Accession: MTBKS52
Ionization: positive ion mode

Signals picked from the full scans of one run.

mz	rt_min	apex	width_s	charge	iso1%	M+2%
258.894	10.12	1.0e1	4	-	-	-
111.122	10.12	1.0e1	4	-	-	-
337.244	10.13	6.3e1	15	-	-	-
241.889	10.13	2.5e1	8	-	-	-
111.522	10.13	2.4e1	12	-	-	-
182.988	10.14	3.8e1	4	-	-	-
155.000	10.14	3.5e1	2	-	-	-
117.962	10.14	1.5e1	5	-	-	-
733.299	10.16	2.8e1	9	-	-	-
121.104	10.16	1.5e1	5	-	-	-
661.360	10.16	1.3e1	4	-	-	-
516.319	10.16	1.3e1	3	-	-	-
262.238	10.16	1.1e1	3	-	-	-
705.331	10.17	4.2e1	4	-	-	-
360.315	10.17	3.4e1	7	-	-	-
366.654	10.17	2.2e1	8	-	-	-
261.231	10.18	5.7e1	6	-	-	-
705.847	10.18	2.5e1	3	-	-	-
336.266	10.18	1.7e1	6	-	-	-
615.291	10.18	1.1e1	5	-	-	-
730.788	10.18	1.1e1	5	-	-	-
568.240	10.19	1.3e1	7	-	-	-
366.152	10.20	6.4e1	15	-	-	-
113.015	10.20	1.1e1	4	-	-	-
368.152	10.21	5.0e1	14	1	34	-
677.380	10.21	4.4e1	13	-	-	-
728.283	10.21	1.3e1	6	-	-	-
406.194	10.21	1.2e1	6	-	-	-
113.966	10.22	6.1e1	4	-	-	-
261.227	10.22	5.9e1	6	-	-	-
498.323	10.22	4.7e1	7	-	-	-
705.837	10.22	2.9e1	6	2	93	-
368.645	10.22	1.5e1	5	-	-	-
575.259	10.22	1.4e1	4	-	-	-
704.837	10.22	2.1e1	5	-	-	-
732.282	10.23	2.5e1	4	-	-	-
706.329	10.23	2.4e1	4	-	-	-
460.275	10.23	2.4e1	4	-	-	-
661.374	10.23	1.7e1	4	-	-	-
677.389	10.24	4.4e1	6	-	-	-
367.656	10.24	3.8e1	12	-	-	-
376.317	10.24	3.7e1	13	-	-	-
201.012	10.24	3.6e1	5	-	-	-
732.295	10.24	2.5e1	8	-	-	-
341.279	10.24	2.4e1	3	-	-	-
515.326	10.25	3.0e1	11	-	-	-
156.995	10.25	1.7e1	5	-	-	-
404.343	10.26	3.6e1	5	-	-	-
391.323	10.26	2.8e1	5	-	-	-
297.244	10.26	2.7e1	3	-	-	-
151.102	10.26	1.9e1	8	-	-	-
477.285	10.27	2.6e1	4	-	-	-
336.271	10.27	1.5e1	4	-	-	-
735.296	10.27	1.0e1	4	-	-	-
382.277	10.28	2.1e1	6	-	-	-
453.257	10.29	1.0e1	3	-	-	-
391.332	10.30	3.1e1	7	-	-	-
191.191	10.30	2.8e1	6	-	-	-
366.660	10.30	2.4e1	5	-	-	-
355.285	10.30	1.6e1	4	-	-	-
262.230	10.31	1.3e1	3	-	-	-
405.339	10.31	1.3e1	7	-	-	-
358.162	10.31	1.1e1	3	-	-	-
337.242	10.32	5.3e1	10	-	-	-
111.522	10.32	2.3e1	18	-	-	-
143.962	10.32	2.0e1	4	-	-	-
100.014	10.32	1.0e1	4	-	-	-
341.280	10.33	2.6e1	5	-	-	-
521.266	10.33	1.7e1	5	-	-	-
115.969	10.34	2.5e1	6	-	-	-
135.121	10.35	3.4e1	10	-	-	-
155.003	10.35	3.3e1	5	-	-	-
297.245	10.35	1.7e1	8	-	-	-
181.125	10.36	2.1e1	4	-	-	-
184.988	10.36	2.0e1	4	-	-	-
113.022	10.36	1.0e1	3	-	-	-
158.964	10.37	4.8e1	10	-	-	-
404.341	10.38	4.3e1	6	-	-	-
368.145	10.38	3.5e1	5	-	-	-
110.022	10.38	3.4e1	8	-	-	-
615.317	10.38	1.2e1	4	-	-	-
480.299	10.38	1.0e1	4	-	-	-
154.998	10.39	3.3e1	6	-	-	-
492.274	10.39	1.5e1	5	-	-	-
420.339	10.39	1.4e1	10	-	-	-
181.130	10.40	1.5e1	8	-	-	-
285.125	10.41	2.4e1	8	-	-	-
185.995	10.41	1.2e1	7	-	-	-
434.363	10.42	1.6e1	5	-	-	-
677.383	10.43	4.3e1	4	-	-	-
733.307	10.43	3.8e1	6	-	-	-
139.992	10.43	3.3e1	15	-	-	-
365.658	10.43	1.5e1	3	-	-	-
569.251	10.44	3.2e1	5	-	-	-
369.155	10.44	2.0e1	5	-	-	-
229.144	10.44	1.0e1	4	-	-	-
404.348	10.44	4.2e1	8	-	-	-
707.336	10.44	2.3e1	6	-	-	-
779.308	10.44	1.6e1	6	-	-	-
568.244	10.44	1.6e1	8	-	-	-
707.817	10.44	1.0e1	5	-	-	-
471.099	10.44	9.7e0	7	-	-	-
365.644	10.45	1.2e1	4	-	-	-
100.012	10.45	1.2e1	5	-	-	-
471.267	10.45	1.0e1	5	-	-	-
368.153	10.47	6.4e1	9	-	-	-
705.833	10.47	4.7e1	8	2	102	-
571.249	10.47	2.8e1	7	-	-	-
130.972	10.47	2.7e1	15	-	-	-
253.225	10.47	1.5e1	4	-	-	-
434.354	10.47	1.2e1	6	-	-	-
515.329	10.48	6.1e1	6	-	-	-
704.833	10.48	4.6e1	4	-	-	-
704.338	10.49	6.2e1	7	2	72	-
336.265	10.49	3.2e1	4	-	-	-
728.304	10.49	1.7e1	5	-	-	-
142.968	10.49	1.2e1	4	-	-	-
781.289	10.49	1.2e1	6	-	-	-
1375.705	10.49	1.1e1	4	-	-	-
336.272	10.49	2.7e1	7	-	-	-
102.093	10.49	1.4e1	7	-	-	-
573.250	10.49	1.3e1	7	-	-	-
169.987	10.49	1.1e1	3	-	-	-
366.156	10.50	6.4e1	10	-	-	-
1152.632	10.50	1.9e1	7	-	-	-
677.380	10.51	5.1e1	4	-	-	-
702.359	10.51	1.7e1	10	-	-	-
213.160	10.51	1.0e1	2	-	-	-
262.234	10.52	2.1e1	5	-	-	-
358.162	10.52	1.4e1	6	-	-	-
269.179	10.52	1.3e1	4	-	-	-
151.098	10.52	1.2e1	4	-	-	-
595.277	10.53	2.0e1	6	-	-	-
185.989	10.53	9.6e0	8	-	-	-
243.214	10.54	2.5e1	8	-	-	-
434.354	10.54	1.2e1	6	-	-	-
112.959	10.56	1.0e1	6	-	-	-
115.971	10.57	2.1e1	3	-	-	-
469.141	10.57	1.3e1	5	-	-	-
102.096	10.58	1.7e1	7	-	-	-
412.220	10.58	1.4e1	6	-	-	-
100.013	10.58	1.0e1	3	-	-	-
128.958	10.60	2.9e1	3	-	-	-
111.525	10.60	2.1e1	14	-	-	-
415.230	10.61	1.7e1	6	-	-	-
141.005	10.61	1.2e1	6	-	-	-
625.811	10.61	1.0e1	6	-	-	-
515.329	10.62	2.9e1	11	-	-	-
492.270	10.62	2.4e1	2	-	-	-
696.405	10.62	1.8e1	5	-	-	-
700.361	10.63	4.7e1	4	-	-	-
181.126	10.63	1.3e1	5	-	-	-
155.003	10.64	2.6e1	5	-	-	-
201.014	10.64	2.2e1	8	-	-	-
102.099	10.64	1.4e1	3	-	-	-
182.991	10.65	3.1e1	4	-	-	-
287.634	10.65	1.0e1	4	-	-	-
128.955	10.65	3.4e1	6	-	-	-
366.654	10.65	1.2e1	3	-	-	-
117.964	10.66	1.0e1	5	-	-	-
130.971	10.67	2.1e1	10	-	-	-
113.018	10.67	1.5e1	6	-	-	-
158.007	10.68	9.5e0	5	-	-	-
139.995	10.69	3.0e1	8	-	-	-
159.972	10.69	1.1e1	7	-	-	-
201.015	10.70	2.3e1	4	-	-	-
728.298	10.70	1.0e1	5	-	-	-
367.148	10.71	4.7e1	3	2	51	-
659.377	10.71	1.7e1	5	-	-	-
169.984	10.71	1.3e1	6	-	-	-
158.967	10.71	5.0e1	25	-	-	-
704.337	10.71	1.6e1	4	-	-	-
677.386	10.71	1.2e1	5	-	-	-
285.132	10.71	1.0e1	7	-	-	-
521.289	10.72	1.9e1	3	-	-	-
700.372	10.75	4.2e1	11	-	-	-
705.340	10.75	2.0e1	6	-	-	-
617.252	10.75	1.0e1	4	-	-	-
471.105	10.75	1.0e1	3	-	-	-
165.986	10.75	1.0e1	5	-	-	-
367.156	10.76	5.4e1	6	-	-	-
182.985	10.76	4.2e1	10	-	-	-
241.893	10.76	1.8e1	5	-	-	-
262.232	10.76	1.5e1	6	-	-	-
706.324	10.76	1.5e1	7	2	67	-
243.212	10.76	1.4e1	5	-	-	-
113.017	10.76	1.3e1	3	-	-	-
516.339	10.76	1.2e1	4	-	-	-
158.965	10.77	4.4e1	2	-	-	-
256.309	10.77	1.6e1	5	-	-	-
143.963	10.79	3.0e1	14	-	-	-
112.521	10.80	1.5e1	33	-	-	-
156.994	10.80	1.1e1	5	-	-	-
139.988	10.82	3.4e1	7	-	-	-
115.967	10.83	2.0e1	6	-	-	-
477.277	10.84	3.5e1	3	-	-	-
520.297	10.85	5.0e1	4	-	-	-
110.021	10.85	4.1e1	53	-	-	-
130.971	10.85	2.5e1	13	-	-	-
201.016	10.86	2.4e1	5	-	-	-
111.986	10.86	1.6e1	5	-	-	-
184.994	10.88	3.4e1	6	-	-	-
452.243	10.88	1.0e1	5	-	-	-
112.525	10.91	1.4e1	6	-	-	-
101.076	10.91	1.4e1	10	-	-	-
521.278	10.92	1.3e1	4	-	-	-
558.177	10.93	1.7e1	4	-	-	-
223.998	10.93	1.2e1	5	-	-	-
100.013	10.93	1.2e1	27	-	-	-
158.007	10.95	1.0e1	6	-	-	-
111.524	10.96	2.8e1	33	-	-	-
430.903	10.96	1.3e1	9	-	-	-
520.271	10.97	3.6e1	6	-	-	-
334.254	10.98	3.2e1	10	-	-	-
111.988	10.98	1.6e1	4	-	-	-
113.018	10.98	1.8e1	12	-	-	-
527.238	10.99	1.9e1	7	-	-	-
140.999	11.00	1.8e1	13	-	-	-
102.097	11.00	1.8e1	9	-	-	-
223.992	11.00	1.7e1	5	-	-	-
487.255	11.01	3.4e1	4	-	-	-
128.957	11.03	3.1e1	19	-	-	-
241.891	11.03	2.6e1	3	-	-	-
111.522	11.03	2.4e1	5	-	-	-
577.271	11.03	2.2e1	5	-	-	-
633.204	11.07	3.1e1	4	-	-	-
241.901	11.07	2.2e1	4	-	-	-
117.965	11.07	1.3e1	3	-	-	-
291.198	11.08	1.6e1	11	-	-	-
338.287	11.08	1.0e1	7	-	-	-
632.211	11.09	2.9e1	9	-	-	-
505.267	11.09	2.9e1	4	-	-	-
115.969	11.10	2.7e1	26	-	-	-
102.094	11.12	2.0e1	3	-	-	-
140.997	11.13	1.5e1	6	-	-	-
637.194	11.14	1.6e1	5	-	-	-
112.523	11.15	1.7e1	10	-	-	-
559.184	11.15	1.3e1	5	-	-	-
452.254	11.15	4.1e1	6	-	-	-
633.203	11.15	3.9e1	3	1	43	-
182.980	11.15	3.2e1	4	-	-	-
561.284	11.15	2.2e1	4	-	-	-
130.971	11.15	1.7e1	5	-	-	-
635.212	11.16	5.0e1	9	-	-	-
154.993	11.17	3.9e1	2	-	-	-
622.270	11.17	1.0e1	4	-	-	-
241.888	11.18	2.2e1	4	-	-	-
182.985	11.19	3.3e1	2	-	-	-
201.011	11.19	2.3e1	4	-	-	-
263.243	11.20	1.3e1	3	-	-	-
495.324	11.20	1.0e1	3	-	-	-
139.996	11.21	3.9e1	4	-	-	-
243.223	11.21	1.4e1	4	-	-	-
573.233	11.21	1.0e1	4	-	-	-
361.249	11.21	9.9e0	4	-	-	-
287.631	11.22	2.0e1	8	-	-	-
354.278	11.23	6.2e1	9	-	-	-
523.307	11.23	4.8e1	3	-	-	-
637.201	11.23	2.0e1	7	-	-	-
261.225	11.24	6.2e1	4	-	-	-
532.347	11.24	5.1e1	5	-	-	-
546.367	11.24	4.7e1	13	-	-	-
547.378	11.24	1.7e1	4	-	-	-
634.202	11.24	1.5e1	4	-	-	-
262.233	11.24	1.5e1	6	-	-	-
696.416	11.24	1.3e1	7	-	-	-
285.122	11.24	1.1e1	4	-	-	-
488.252	11.25	3.8e1	8	-	-	-
498.321	11.25	3.0e1	6	-	-	-
538.308	11.26	3.9e1	6	-	-	-
559.194	11.26	1.6e1	4	-	-	-
337.280	11.27	5.9e1	15	-	-	-
115.969	11.27	3.4e1	5	-	-	-
241.889	11.29	1.6e1	4	-	-	-
141.003	11.29	1.6e1	7	-	-	-
494.314	11.29	1.3e1	4	-	-	-
130.970	11.30	2.3e1	5	-	-	-
561.186	11.30	2.2e1	6	-	-	-
128.953	11.31	2.5e1	12	-	-	-
533.353	11.31	1.4e1	5	-	-	-
490.276	11.31	1.2e1	5	-	-	-
158.964	11.31	3.7e1	5	-	-	-
505.255	11.31	3.2e1	4	-	-	-
482.331	11.31	2.9e1	8	-	-	-
143.966	11.31	2.4e1	10	-	-	-
632.185	11.31	1.9e1	7	-	-	-
336.270	11.33	4.7e1	10	-	-	-
508.282	11.33	1.7e1	6	-	-	-
112.518	11.33	1.5e1	5	-	-	-
635.206	11.34	4.1e1	14	-	-	-
392.187	11.34	1.2e1	3	-	-	-
165.989	11.34	1.0e1	3	-	-	-
534.212	11.35	1.3e1	4	-	-	-
572.235	11.35	1.0e1	4	-	-	-
523.296	11.36	5.5e1	6	-	-	-
560.382	11.36	2.5e1	5	-	-	-
596.323	11.36	1.6e1	3	-	-	-
102.093	11.36	1.5e1	7	-	-	-
223.994	11.36	1.2e1	5	-	-	-
460.291	11.37	2.7e1	5	-	-	-
184.988	11.37	2.6e1	6	-	-	-
634.199	11.37	1.6e1	6	-	-	-
553.257	11.37	1.0e1	5	-	-	-
544.293	11.37	1.4e1	3	-	-	-
497.310	11.38	5.6e1	5	-	-	-
542.315	11.38	2.9e1	3	-	-	-
524.303	11.38	1.8e1	8	-	-	-
502.329	11.38	1.5e1	5	-	-	-
470.248	11.38	1.1e1	4	-	-	-
287.134	11.40	2.4e1	5	-	-	-
158.967	11.41	3.5e1	4	-	-	-
581.297	11.41	2.8e1	12	-	-	-
596.316	11.41	1.9e1	5	-	-	-
184.993	11.42	3.1e1	3	-	-	-
632.203	11.42	2.8e1	6	-	-	-
636.224	11.42	1.8e1	5	-	-	-
452.248	11.42	5.9e1	11	-	-	-
288.637	11.42	2.7e1	8	-	-	-
128.956	11.42	2.1e1	4	-	-	-
278.630	11.43	1.4e1	3	-	-	-
548.801	11.43	1.4e1	4	-	-	-
186.988	11.44	1.6e1	7	-	-	-
574.261	11.45	1.6e1	8	-	-	-
263.244	11.45	1.6e1	5	-	-	-
1051.626	11.46	6.0e1	2	-	-	-
480.298	11.46	5.8e1	7	-	-	-
543.296	11.46	5.0e1	3	-	-	-
287.637	11.46	3.5e1	10	-	-	-
546.786	11.46	2.2e1	7	-	-	-
1053.602	11.46	1.6e1	6	-	-	-
576.246	11.46	1.3e1	5	-	-	-
169.981	11.46	1.0e1	5	-	-	-
542.309	11.47	4.1e1	3	-	-	-
112.520	11.47	1.6e1	3	-	-	-
569.241	11.48	4.6e1	4	-	-	-
571.248	11.48	3.9e1	7	-	-	-
511.259	11.48	2.4e1	6	-	-	-
128.959	11.48	2.0e1	4	-	-	-
482.336	11.48	1.6e1	7	-	-	-
412.215	11.49	2.4e1	6	-	-	-
543.775	11.49	2.2e1	5	-	-	-
113.018	11.49	1.5e1	9	-	-	-
539.746	11.49	1.1e1	5	-	-	-
568.241	11.50	6.3e1	7	-	-	-
336.264	11.50	4.6e1	5	-	-	-
547.365	11.50	4.0e1	5	-	-	-
184.989	11.50	3.5e1	6	-	-	-
617.257	11.50	2.0e1	3	-	-	-
570.247	11.50	1.7e1	5	-	-	-
201.016	11.50	1.5e1	4	-	-	-
101.074	11.50	1.3e1	16	-	-	-
543.284	11.51	4.4e1	5	-	-	-
155.004	11.51	2.3e1	3	-	-	-
570.256	11.51	1.7e1	7	-	-	-
102.096	11.51	1.6e1	4	-	-	-
539.297	11.52	2.8e1	4	-	-	-
286.123	11.52	2.6e1	8	-	-	-
140.998	11.52	2.0e1	4	-	-	-
480.306	11.53	3.6e1	3	-	-	-
1077.504	11.53	1.2e1	4	-	-	-
186.967	11.54	2.5e1	6	-	-	-
130.973	11.55	1.3e1	5	-	-	-
523.984	11.55	1.1e1	4	-	-	-
145.972	11.55	9.9e0	4	-	-	-
184.993	11.56	3.1e1	6	-	-	-
610.245	11.56	2.3e1	4	-	-	-
223.988	11.56	1.5e1	6	-	-	-
337.278	11.57	5.6e1	5	-	-	-
333.250	11.57	5.3e1	8	-	-	-
452.254	11.57	3.3e1	7	-	-	-
407.188	11.57	1.6e1	6	-	-	-
182.981	11.58	4.2e1	7	-	-	-
336.270	11.58	3.9e1	5	-	-	-
488.257	11.58	2.2e1	5	-	-	-
112.524	11.58	1.9e1	12	-	-	-
561.183	11.58	1.3e1	4	-	-	-
620.259	11.58	1.3e1	4	-	-	-
997.615	11.58	1.0e1	5	-	-	-
143.962	11.59	2.7e1	10	-	-	-
288.630	11.59	2.1e1	6	-	-	-
100.016	11.59	1.3e1	7	-	-	-
568.241	11.60	3.5e1	6	-	-	-
497.326	11.61	2.9e1	5	-	-	-
338.293	11.61	1.5e1	5	-	-	-
581.273	11.61	1.2e1	2	-	-	-
507.279	11.63	3.8e1	4	-	-	-
560.376	11.63	2.4e1	6	-	-	-
113.020	11.63	2.1e1	10	-	-	-
113.969	11.64	4.9e1	24	-	-	-
279.237	11.65	4.8e1	17	-	-	-
139.994	11.65	4.2e1	7	-	-	-
115.968	11.65	2.4e1	11	-	-	-
406.190	11.65	1.3e1	6	-	-	-
102.092	11.65	1.2e1	8	-	-	-
489.270	11.67	6.1e1	8	-	-	-
112.520	11.67	2.1e1	7	-	-	-
545.791	11.67	1.2e1	4	-	-	-
243.217	11.68	1.9e1	4	-	-	-
111.986	11.68	1.1e1	5	-	-	-
412.217	11.69	2.4e1	3	-	-	-
